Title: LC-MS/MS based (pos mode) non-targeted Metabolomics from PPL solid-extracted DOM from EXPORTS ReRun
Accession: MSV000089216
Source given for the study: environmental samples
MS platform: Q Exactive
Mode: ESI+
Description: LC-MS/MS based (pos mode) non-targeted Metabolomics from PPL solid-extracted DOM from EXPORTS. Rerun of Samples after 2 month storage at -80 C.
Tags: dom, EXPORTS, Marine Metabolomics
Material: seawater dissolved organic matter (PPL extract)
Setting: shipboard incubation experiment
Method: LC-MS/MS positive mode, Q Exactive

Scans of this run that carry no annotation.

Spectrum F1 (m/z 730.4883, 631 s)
| m/z | intensity [%] |
| ---: | ---: |
| 57.0706 | 3 |
| 74.0970 | 100 |
| 147.1858 | 14 |
| 183.1623 | 84 |
| 185.1590 | 17 |
| 219.2053 | 7 |
| 292.2266 | 5 |
| 294.2240 | 2 |
| 401.2911 | 2 |
| 403.2899 | 4 |

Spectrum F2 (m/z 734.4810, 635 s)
| m/z | intensity [%] |
| ---: | ---: |
| 57.0708 | 3 |
| 74.0970 | 100 |
| 80.9483 | 7 |
| 86.0968 | 3 |
| 146.0436 | 3 |
| 147.1858 | 11 |
| 183.1622 | 47 |
| 184.0733 | 25 |
| 185.1592 | 50 |
| 220.7832 | 6 |
| 220.8075 | 7 |
| 293.2649 | 3 |
| 342.8079 | 3 |
| 388.3888 | 3 |
| 458.4659 | 3 |
| 539.0814 | 3 |

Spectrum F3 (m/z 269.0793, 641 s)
| m/z | intensity [%] |
| ---: | ---: |
| 142.9386 | 100 |
| 217.2575 | 11 |
| 269.0796 | 42 |

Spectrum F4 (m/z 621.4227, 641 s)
| m/z | intensity [%] |
| ---: | ---: |
| 74.0970 | 100 |
| 80.9486 | 3 |
| 147.1854 | 8 |
| 183.1624 | 41 |
| 185.1594 | 11 |
| 217.2225 | 11 |
| 217.2492 | 8 |
| 303.3379 | 3 |
| 542.5128 | 2 |

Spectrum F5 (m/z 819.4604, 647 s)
| m/z | intensity [%] |
| ---: | ---: |
| 66.9818 | 6 |
| 69.0962 | 6 |
| 74.0970 | 100 |
| 93.8598 | 5 |
| 145.1533 | 6 |
| 217.0381 | 43 |
| 217.0641 | 16 |
| 303.3168 | 10 |
| 359.0190 | 9 |

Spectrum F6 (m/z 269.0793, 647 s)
| m/z | intensity [%] |
| ---: | ---: |
| 53.9755 | 5 |
| 112.9977 | 4 |
| 142.9387 | 100 |
| 235.9473 | 5 |
| 269.0787 | 31 |

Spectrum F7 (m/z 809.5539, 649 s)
| m/z | intensity [%] |
| ---: | ---: |
| 57.0706 | 2 |
| 74.0970 | 100 |
| 217.7595 | 5 |
| 217.7849 | 2 |
| 371.2936 | 28 |
| 809.5596 | 17 |

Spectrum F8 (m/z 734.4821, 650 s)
| m/z | intensity [%] |
| ---: | ---: |
| 57.0704 | 2 |
| 74.0970 | 100 |
| 75.1001 | 3 |
| 147.1856 | 13 |
| 183.1622 | 43 |
| 184.1657 | 3 |
| 185.1593 | 44 |
| 218.1377 | 8 |
| 294.2240 | 3 |
| 303.3282 | 2 |
| 405.2827 | 2 |

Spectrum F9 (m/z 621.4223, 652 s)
| m/z | intensity [%] |
| ---: | ---: |
| 74.0970 | 100 |
| 147.1857 | 11 |
| 183.1624 | 56 |
| 185.1594 | 14 |
| 221.1223 | 2 |
| 322.2591 | 5 |
| 340.2256 | 5 |
| 340.2711 | 14 |
| 358.2361 | 24 |
| 381.2526 | 4 |

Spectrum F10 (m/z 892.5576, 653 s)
| m/z | intensity [%] |
| ---: | ---: |
| 74.0971 | 76 |
| 147.1861 | 13 |
| 181.0100 | 4 |
| 183.1625 | 100 |
| 185.1592 | 16 |
| 292.2277 | 9 |
| 303.3281 | 7 |
| 305.9495 | 4 |
| 386.8774 | 5 |
| 401.2955 | 25 |
| 403.2901 | 19 |
| 549.9044 | 5 |

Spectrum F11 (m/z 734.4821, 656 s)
| m/z | intensity [%] |
| ---: | ---: |
| 74.0970 | 100 |
| 147.1854 | 12 |
| 183.1624 | 54 |
| 184.1652 | 4 |
| 185.1592 | 47 |
| 292.2290 | 2 |
| 294.2248 | 5 |
| 303.3431 | 4 |

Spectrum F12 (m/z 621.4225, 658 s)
| m/z | intensity [%] |
| ---: | ---: |
| 74.0970 | 100 |
| 147.1856 | 11 |
| 183.1623 | 49 |
| 185.1593 | 11 |

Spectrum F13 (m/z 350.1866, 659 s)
| m/z | intensity [%] |
| ---: | ---: |
| 57.0707 | 3 |
| 74.0971 | 100 |
| 80.9484 | 9 |
| 89.0604 | 3 |
| 96.0788 | 18 |
| 132.0552 | 61 |
| 182.0793 | 4 |
| 303.3442 | 6 |

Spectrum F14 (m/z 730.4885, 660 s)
| m/z | intensity [%] |
| ---: | ---: |
| 74.0970 | 100 |
| 147.1857 | 14 |
| 183.1623 | 86 |
| 185.1593 | 16 |
| 292.2282 | 5 |
| 294.2252 | 2 |
| 403.2918 | 2 |

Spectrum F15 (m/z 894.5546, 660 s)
| m/z | intensity [%] |
| ---: | ---: |
| 74.0971 | 87 |
| 147.1857 | 19 |
| 183.1624 | 100 |
| 185.1592 | 35 |
| 292.2269 | 9 |
| 294.2262 | 7 |
| 303.3314 | 8 |
| 379.3510 | 5 |
| 401.2926 | 23 |
| 403.2936 | 25 |
| 405.2890 | 8 |
| 407.7434 | 5 |

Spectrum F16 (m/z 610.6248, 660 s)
| m/z | intensity [%] |
| ---: | ---: |
| 57.0703 | 4 |
| 74.0970 | 47 |
| 172.1331 | 6 |
| 281.2959 | 24 |
| 282.2792 | 100 |
| 299.3057 | 23 |
| 378.1078 | 4 |
| 434.4532 | 4 |
| 536.8828 | 4 |
| 537.5310 | 7 |

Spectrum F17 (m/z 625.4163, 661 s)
| m/z | intensity [%] |
| ---: | ---: |
| 74.0970 | 100 |
| 75.1004 | 2 |
| 147.1856 | 8 |
| 183.1623 | 19 |
| 185.1589 | 32 |

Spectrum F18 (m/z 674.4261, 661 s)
| m/z | intensity [%] |
| ---: | ---: |
| 74.0970 | 100 |
| 147.1852 | 9 |
| 183.1620 | 65 |
| 185.1587 | 14 |

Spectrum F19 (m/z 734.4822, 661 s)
| m/z | intensity [%] |
| ---: | ---: |
| 74.0970 | 100 |
| 75.1006 | 4 |
| 147.1858 | 12 |
| 183.1623 | 58 |
| 184.1655 | 2 |
| 185.1593 | 53 |
| 217.7633 | 10 |
| 294.2256 | 4 |
| 303.3339 | 3 |

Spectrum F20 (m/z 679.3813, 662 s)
| m/z | intensity [%] |
| ---: | ---: |
| 74.0970 | 100 |
| 96.0786 | 9 |
| 132.0552 | 86 |
| 134.0521 | 14 |
| 147.1858 | 4 |
| 183.1622 | 18 |
| 185.1590 | 7 |
| 205.1437 | 13 |
| 207.1412 | 4 |
| 217.1726 | 30 |
| 241.1206 | 13 |
| 243.1177 | 8 |
| 295.2871 | 3 |
| 303.3309 | 7 |
| 350.1869 | 6 |
| 352.1816 | 6 |

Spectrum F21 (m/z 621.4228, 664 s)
| m/z | intensity [%] |
| ---: | ---: |
| 74.0971 | 100 |
| 147.1857 | 9 |
| 183.1624 | 49 |
| 185.1593 | 11 |

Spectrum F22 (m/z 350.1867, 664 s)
| m/z | intensity [%] |
| ---: | ---: |
| 57.0704 | 3 |
| 74.0971 | 100 |
| 80.9481 | 11 |
| 82.9454 | 3 |
| 96.0791 | 16 |
| 132.0552 | 69 |
| 303.3215 | 6 |
| 303.3564 | 3 |

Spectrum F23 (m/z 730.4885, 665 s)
| m/z | intensity [%] |
| ---: | ---: |
| 57.0706 | 2 |
| 74.0971 | 100 |
| 89.0601 | 4 |
| 147.1856 | 12 |
| 183.1624 | 81 |
| 185.1594 | 17 |
| 218.0330 | 6 |
| 292.2278 | 6 |
| 401.2946 | 2 |
| 403.2896 | 2 |

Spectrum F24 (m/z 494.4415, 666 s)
| m/z | intensity [%] |
| ---: | ---: |
| 57.0705 | 10 |
| 74.0971 | 100 |
| 303.3219 | 4 |
| 448.7470 | 4 |

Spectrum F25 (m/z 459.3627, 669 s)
| m/z | intensity [%] |
| ---: | ---: |
| 57.0706 | 6 |
| 74.0971 | 100 |
| 132.0552 | 20 |
| 151.9627 | 4 |
| 277.0168 | 4 |
| 303.3385 | 6 |
| 456.8994 | 4 |

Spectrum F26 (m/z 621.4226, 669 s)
| m/z | intensity [%] |
| ---: | ---: |
| 74.0970 | 100 |
| 147.1855 | 8 |
| 183.1623 | 47 |
| 185.1593 | 12 |

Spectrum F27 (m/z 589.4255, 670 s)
| m/z | intensity [%] |
| ---: | ---: |
| 73.1006 | 5 |
| 74.0971 | 100 |
| 77.8854 | 5 |
| 217.2502 | 10 |
| 217.2755 | 40 |
| 262.9443 | 6 |
| 303.3334 | 15 |
| 589.4265 | 11 |

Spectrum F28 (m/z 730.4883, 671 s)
| m/z | intensity [%] |
| ---: | ---: |
| 57.0706 | 2 |
| 74.0970 | 100 |
| 147.1856 | 12 |
| 183.1622 | 75 |
| 185.1592 | 11 |
| 217.8070 | 8 |
| 292.2274 | 3 |

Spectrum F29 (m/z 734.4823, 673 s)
| m/z | intensity [%] |
| ---: | ---: |
| 66.0536 | 4 |
| 74.0970 | 100 |
| 147.1850 | 13 |
| 183.1624 | 39 |
| 185.1594 | 40 |
| 202.1960 | 4 |
| 218.1260 | 23 |
| 408.8383 | 4 |
| 512.1463 | 4 |
| 670.5110 | 4 |

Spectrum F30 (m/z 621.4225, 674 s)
| m/z | intensity [%] |
| ---: | ---: |
| 74.0970 | 100 |
| 147.1857 | 10 |
| 183.1622 | 47 |
| 185.1591 | 11 |
| 219.8635 | 6 |

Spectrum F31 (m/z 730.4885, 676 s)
| m/z | intensity [%] |
| ---: | ---: |
| 59.9484 | 4 |
| 68.0760 | 3 |
| 74.0970 | 100 |
| 147.1853 | 14 |
| 155.8707 | 4 |
| 183.1624 | 76 |
| 185.1591 | 11 |
| 213.7924 | 4 |
| 217.1736 | 36 |
| 292.2294 | 6 |
| 303.3165 | 5 |
| 525.8091 | 4 |

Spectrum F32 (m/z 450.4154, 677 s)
| m/z | intensity [%] |
| ---: | ---: |
| 57.0707 | 15 |
| 74.0971 | 100 |
| 77.0885 | 4 |
| 80.1126 | 3 |
| 80.9488 | 9 |
| 217.8973 | 6 |
| 217.9228 | 21 |
| 239.0865 | 4 |
| 275.2722 | 3 |
| 291.3463 | 4 |
| 294.9749 | 4 |
| 303.3438 | 5 |
| 371.2767 | 4 |

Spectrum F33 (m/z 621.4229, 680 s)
| m/z | intensity [%] |
| ---: | ---: |
| 74.0971 | 100 |
| 147.1860 | 10 |
| 161.9801 | 4 |
| 183.1624 | 58 |
| 185.1591 | 10 |
| 452.9095 | 4 |

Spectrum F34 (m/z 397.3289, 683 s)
| m/z | intensity [%] |
| ---: | ---: |
| 79.0141 | 3 |
| 80.9482 | 13 |
| 98.1335 | 3 |
| 106.9902 | 3 |
| 142.9384 | 6 |
| 217.9204 | 24 |
| 260.0306 | 3 |
| 303.3371 | 5 |
| 339.1558 | 11 |
| 397.3287 | 100 |

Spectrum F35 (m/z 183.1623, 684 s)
| m/z | intensity [%] |
| ---: | ---: |
| 56.9429 | 3 |
| 57.0706 | 9 |
| 72.9378 | 6 |
| 74.0971 | 100 |
| 90.9480 | 2 |
| 97.9691 | 3 |
| 113.9640 | 20 |
| 131.9743 | 11 |
| 141.9589 | 2 |
| 159.9690 | 6 |

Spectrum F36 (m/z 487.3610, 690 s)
| m/z | intensity [%] |
| ---: | ---: |
| 64.9782 | 8 |
| 70.0663 | 6 |
| 74.0971 | 54 |
| 80.9481 | 15 |
| 303.3093 | 8 |
| 371.1612 | 11 |
| 487.3609 | 100 |

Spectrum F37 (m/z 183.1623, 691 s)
| m/z | intensity [%] |
| ---: | ---: |
| 56.9428 | 3 |
| 57.0706 | 9 |
| 72.9377 | 4 |
| 74.0971 | 100 |
| 90.9478 | 3 |
| 97.9691 | 2 |
| 113.9639 | 22 |
| 131.9742 | 12 |
| 141.9586 | 3 |
| 154.9898 | 2 |
| 159.9697 | 6 |

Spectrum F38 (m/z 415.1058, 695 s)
| m/z | intensity [%] |
| ---: | ---: |
| 80.9483 | 27 |
| 82.9453 | 13 |
| 91.0580 | 7 |
| 129.8783 | 6 |
| 226.2201 | 6 |
| 344.9748 | 10 |
| 357.1463 | 100 |

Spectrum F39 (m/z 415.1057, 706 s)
| m/z | intensity [%] |
| ---: | ---: |
| 62.0852 | 4 |
| 74.0972 | 6 |
| 80.9485 | 29 |
| 82.9455 | 14 |
| 218.1360 | 30 |
| 303.3159 | 8 |
| 357.1473 | 100 |
| 398.1736 | 6 |

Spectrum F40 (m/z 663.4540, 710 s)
| m/z | intensity [%] |
| ---: | ---: |
| 55.0283 | 3 |
| 55.0310 | 2 |
| 57.0706 | 25 |
| 80.9486 | 2 |
| 251.0464 | 3 |
| 327.0779 | 35 |
| 383.0858 | 3 |
| 383.1405 | 47 |
| 439.2031 | 59 |
| 439.2720 | 3 |
| 495.2658 | 100 |
| 551.3292 | 38 |
| 607.3864 | 9 |
| 663.4608 | 3 |

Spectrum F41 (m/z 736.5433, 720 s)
| m/z | intensity [%] |
| ---: | ---: |
| 57.0707 | 13 |
| 66.9073 | 2 |
| 73.9705 | 2 |
| 74.0971 | 100 |
| 147.9856 | 3 |
| 303.3196 | 6 |
| 327.0777 | 3 |
| 357.1472 | 4 |
| 383.1410 | 4 |
| 439.2028 | 7 |
| 495.2675 | 13 |
| 551.3277 | 5 |

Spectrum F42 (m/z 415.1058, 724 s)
| m/z | intensity [%] |
| ---: | ---: |
| 80.9484 | 21 |
| 82.9454 | 10 |
| 90.9768 | 5 |
| 295.0591 | 4 |
| 303.3213 | 5 |
| 357.1466 | 100 |

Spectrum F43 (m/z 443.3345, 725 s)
| m/z | intensity [%] |
| ---: | ---: |
| 80.9485 | 5 |
| 129.9873 | 4 |
| 217.0194 | 15 |
| 217.0458 | 19 |
| 303.3294 | 5 |
| 385.1796 | 6 |
| 443.3351 | 100 |

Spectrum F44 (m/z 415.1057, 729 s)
| m/z | intensity [%] |
| ---: | ---: |
| 74.0966 | 5 |
| 80.9484 | 23 |
| 82.9450 | 12 |
| 303.3410 | 7 |
| 357.1473 | 100 |

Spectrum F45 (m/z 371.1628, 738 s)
| m/z | intensity [%] |
| ---: | ---: |
| 74.0970 | 11 |
| 80.9484 | 7 |
| 91.0585 | 5 |
| 218.9363 | 19 |
| 218.9620 | 10 |
| 237.8162 | 6 |
| 303.3402 | 6 |
| 371.1635 | 100 |

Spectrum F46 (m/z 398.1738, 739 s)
| m/z | intensity [%] |
| ---: | ---: |
| 74.0972 | 10 |
| 116.8446 | 6 |
| 149.0582 | 5 |
| 217.8524 | 39 |
| 230.7375 | 7 |
| 245.0324 | 5 |
| 286.1421 | 6 |
| 303.3233 | 10 |
| 357.1472 | 100 |

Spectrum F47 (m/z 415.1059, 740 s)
| m/z | intensity [%] |
| ---: | ---: |
| 80.9485 | 25 |
| 82.9452 | 10 |
| 224.0923 | 7 |
| 357.1475 | 100 |
| 398.1729 | 3 |

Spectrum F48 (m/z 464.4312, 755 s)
| m/z | intensity [%] |
| ---: | ---: |
| 74.0971 | 100 |
| 79.9734 | 6 |
| 222.1743 | 14 |
| 299.3324 | 6 |
| 357.1474 | 20 |

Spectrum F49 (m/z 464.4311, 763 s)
| m/z | intensity [%] |
| ---: | ---: |
| 57.0707 | 8 |
| 74.0970 | 100 |
| 88.0030 | 6 |
| 163.7951 | 6 |
| 357.1460 | 23 |

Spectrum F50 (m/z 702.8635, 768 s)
| m/z | intensity [%] |
| ---: | ---: |
| 61.0332 | 5 |
| 89.0603 | 6 |
| 90.9772 | 79 |
| 129.9874 | 7 |
| 158.9641 | 68 |
| 226.9274 | 7 |
| 226.9515 | 100 |
| 303.3284 | 14 |
| 308.2780 | 5 |
| 402.4557 | 5 |

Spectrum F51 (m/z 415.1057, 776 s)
| m/z | intensity [%] |
| ---: | ---: |
| 80.9484 | 22 |
| 82.9454 | 14 |
| 90.9771 | 7 |
| 210.1195 | 5 |
| 217.8576 | 24 |
| 217.8838 | 11 |
| 218.9203 | 7 |
| 266.7314 | 5 |
| 303.3258 | 9 |
| 357.1471 | 100 |

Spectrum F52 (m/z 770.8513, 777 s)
| m/z | intensity [%] |
| ---: | ---: |
| 90.9773 | 60 |
| 129.9874 | 6 |
| 158.9643 | 50 |
| 188.1835 | 5 |
| 226.9515 | 100 |
| 242.1242 | 5 |
| 362.9257 | 11 |
| 617.0505 | 6 |

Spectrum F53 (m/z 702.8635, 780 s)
| m/z | intensity [%] |
| ---: | ---: |
| 74.0963 | 5 |
| 80.9483 | 4 |
| 84.0807 | 3 |
| 90.9771 | 75 |
| 129.9879 | 8 |
| 142.1604 | 8 |
| 158.9640 | 56 |
| 226.9515 | 100 |
| 371.1611 | 7 |
| 469.2831 | 4 |
| 655.0859 | 5 |

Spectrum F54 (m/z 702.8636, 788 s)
| m/z | intensity [%] |
| ---: | ---: |
| 83.8783 | 3 |
| 90.9772 | 82 |
| 129.9877 | 4 |
| 158.9641 | 67 |
| 226.9275 | 5 |
| 226.9518 | 100 |
| 294.9379 | 5 |
| 303.3335 | 4 |
| 352.1609 | 4 |
| 371.1629 | 7 |
| 388.0562 | 4 |
| 440.0758 | 3 |

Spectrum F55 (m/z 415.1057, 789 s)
| m/z | intensity [%] |
| ---: | ---: |
| 73.0289 | 7 |
| 73.0474 | 27 |
| 80.9484 | 31 |
| 82.9454 | 23 |
| 90.9770 | 11 |
| 91.0579 | 48 |
| 137.1009 | 6 |
| 150.8669 | 6 |
| 300.9544 | 5 |
| 303.3308 | 17 |
| 344.9769 | 50 |
| 357.1467 | 100 |
| 360.0804 | 6 |

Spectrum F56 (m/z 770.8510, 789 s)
| m/z | intensity [%] |
| ---: | ---: |
| 74.0971 | 7 |
| 80.9480 | 8 |
| 90.9772 | 84 |
| 158.9643 | 66 |
| 226.9514 | 100 |
| 226.9741 | 6 |
| 265.9638 | 8 |
| 276.1114 | 8 |
| 362.9253 | 8 |
| 371.1624 | 11 |

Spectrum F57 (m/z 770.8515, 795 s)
| m/z | intensity [%] |
| ---: | ---: |
| 90.9772 | 69 |
| 116.8960 | 5 |
| 129.9868 | 4 |
| 158.9641 | 53 |
| 176.2280 | 4 |
| 210.1851 | 19 |
| 224.1148 | 8 |
| 224.1354 | 5 |
| 226.9515 | 100 |
| 362.9265 | 8 |
| 371.1614 | 10 |
| 570.6324 | 4 |

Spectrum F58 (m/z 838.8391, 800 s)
| m/z | intensity [%] |
| ---: | ---: |
| 74.0972 | 7 |
| 90.9771 | 43 |
| 105.8597 | 5 |
| 158.9642 | 46 |
| 226.9516 | 100 |
| 282.1244 | 5 |
| 362.9252 | 18 |
| 371.1643 | 7 |

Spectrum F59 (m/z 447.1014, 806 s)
| m/z | intensity [%] |
| ---: | ---: |
| 58.0860 | 3 |
| 90.9770 | 10 |
| 142.9386 | 37 |
| 144.1803 | 3 |
| 296.8815 | 3 |
| 311.1262 | 100 |
| 311.1668 | 5 |
| 352.1493 | 3 |
| 398.7985 | 3 |

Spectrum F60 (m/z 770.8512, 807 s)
| m/z | intensity [%] |
| ---: | ---: |
| 74.0967 | 6 |
| 90.9771 | 61 |
| 93.8788 | 6 |
| 112.8842 | 4 |
| 158.9642 | 72 |
| 226.9274 | 9 |
| 226.9513 | 100 |
| 252.9202 | 5 |
| 294.9430 | 5 |
| 303.3420 | 10 |
| 371.1640 | 11 |
| 645.0981 | 6 |

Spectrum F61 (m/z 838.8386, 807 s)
| m/z | intensity [%] |
| ---: | ---: |
| 80.9481 | 6 |
| 82.1111 | 5 |
| 90.9773 | 39 |
| 158.9638 | 53 |
| 188.1818 | 6 |
| 226.9284 | 6 |
| 226.9520 | 100 |
| 303.3336 | 6 |
| 362.9238 | 8 |
| 371.1626 | 10 |
| 738.7074 | 6 |

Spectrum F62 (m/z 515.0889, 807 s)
| m/z | intensity [%] |
| ---: | ---: |
| 90.9767 | 10 |
| 142.9386 | 26 |
| 166.8201 | 5 |
| 217.9703 | 33 |
| 303.3278 | 7 |
| 311.1263 | 100 |
| 352.1527 | 6 |
| 379.1129 | 5 |

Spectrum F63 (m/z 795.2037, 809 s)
| m/z | intensity [%] |
| ---: | ---: |
| 153.0156 | 5 |
| 181.9946 | 5 |
| 217.1037 | 53 |
| 262.8818 | 6 |
| 303.3413 | 12 |
| 371.1668 | 7 |
| 412.0652 | 6 |
| 611.6284 | 8 |
| 795.2045 | 100 |

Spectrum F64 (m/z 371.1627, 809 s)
| m/z | intensity [%] |
| ---: | ---: |
| 74.0968 | 1 |
| 80.9483 | 6 |
| 82.9454 | 18 |
| 142.9385 | 9 |
| 222.8568 | 1 |
| 303.3456 | 2 |
| 311.1265 | 16 |
| 313.1255 | 4 |
| 371.1628 | 100 |

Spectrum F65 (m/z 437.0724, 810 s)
| m/z | intensity [%] |
| ---: | ---: |
| 74.0968 | 7 |
| 80.9484 | 45 |
| 90.9770 | 9 |
| 96.9217 | 3 |
| 142.9388 | 46 |
| 282.1246 | 4 |
| 303.3324 | 5 |
| 311.1260 | 100 |

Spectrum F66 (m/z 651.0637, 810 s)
| m/z | intensity [%] |
| ---: | ---: |
| 60.9258 | 3 |
| 90.9771 | 21 |
| 93.1250 | 3 |
| 142.9388 | 19 |
| 158.9645 | 7 |
| 185.9462 | 3 |
| 226.9526 | 5 |
| 311.1261 | 100 |
| 379.1132 | 27 |
| 396.3960 | 3 |
| 447.1032 | 7 |

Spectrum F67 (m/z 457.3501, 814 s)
| m/z | intensity [%] |
| ---: | ---: |
| 74.0971 | 8 |
| 95.9973 | 5 |
| 315.1074 | 6 |
| 457.3526 | 100 |

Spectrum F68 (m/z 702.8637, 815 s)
| m/z | intensity [%] |
| ---: | ---: |
| 74.0969 | 25 |
| 90.9772 | 64 |
| 158.9641 | 55 |
| 218.8389 | 23 |
| 226.9514 | 100 |
| 243.8644 | 4 |
| 303.3281 | 4 |
| 362.9254 | 5 |
| 448.5507 | 4 |
| 528.1384 | 4 |

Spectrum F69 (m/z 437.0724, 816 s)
| m/z | intensity [%] |
| ---: | ---: |
| 56.9068 | 3 |
| 74.0968 | 6 |
| 80.9484 | 52 |
| 90.9768 | 4 |
| 96.9220 | 5 |
| 142.9387 | 50 |
| 225.2132 | 7 |
| 249.7703 | 3 |
| 311.0869 | 7 |
| 311.1262 | 100 |

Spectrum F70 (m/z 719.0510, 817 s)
| m/z | intensity [%] |
| ---: | ---: |
| 53.0585 | 5 |
| 74.0970 | 8 |
| 80.9484 | 5 |
| 90.9771 | 21 |
| 110.9351 | 5 |
| 142.9388 | 16 |
| 158.9640 | 14 |
| 224.1174 | 8 |
| 226.9522 | 7 |
| 311.1263 | 100 |
| 371.1638 | 9 |
| 379.1126 | 30 |
| 447.1005 | 11 |
| 470.7176 | 5 |

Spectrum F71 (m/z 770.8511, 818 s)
| m/z | intensity [%] |
| ---: | ---: |
| 80.9487 | 6 |
| 90.9771 | 78 |
| 158.9642 | 53 |
| 226.9517 | 100 |
| 362.9242 | 10 |
| 371.1636 | 7 |
| 599.8946 | 6 |

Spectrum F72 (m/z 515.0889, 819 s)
| m/z | intensity [%] |
| ---: | ---: |
| 69.0012 | 3 |
| 90.9770 | 13 |
| 142.9388 | 31 |
| 217.0219 | 7 |
| 217.0483 | 23 |
| 303.3396 | 4 |
| 311.1263 | 100 |
| 379.1135 | 9 |

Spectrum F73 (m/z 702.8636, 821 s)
| m/z | intensity [%] |
| ---: | ---: |
| 74.0968 | 7 |
| 75.1006 | 4 |
| 90.9772 | 71 |
| 121.8599 | 4 |
| 134.1260 | 4 |
| 146.0977 | 3 |
| 157.1494 | 4 |
| 158.9641 | 60 |
| 226.9514 | 100 |
| 371.1633 | 7 |
| 634.6979 | 4 |

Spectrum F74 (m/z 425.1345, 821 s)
| m/z | intensity [%] |
| ---: | ---: |
| 63.0115 | 6 |
| 90.9779 | 6 |
| 164.9060 | 6 |
| 218.1257 | 39 |
| 303.3242 | 10 |
| 357.1472 | 100 |
| 371.0748 | 7 |
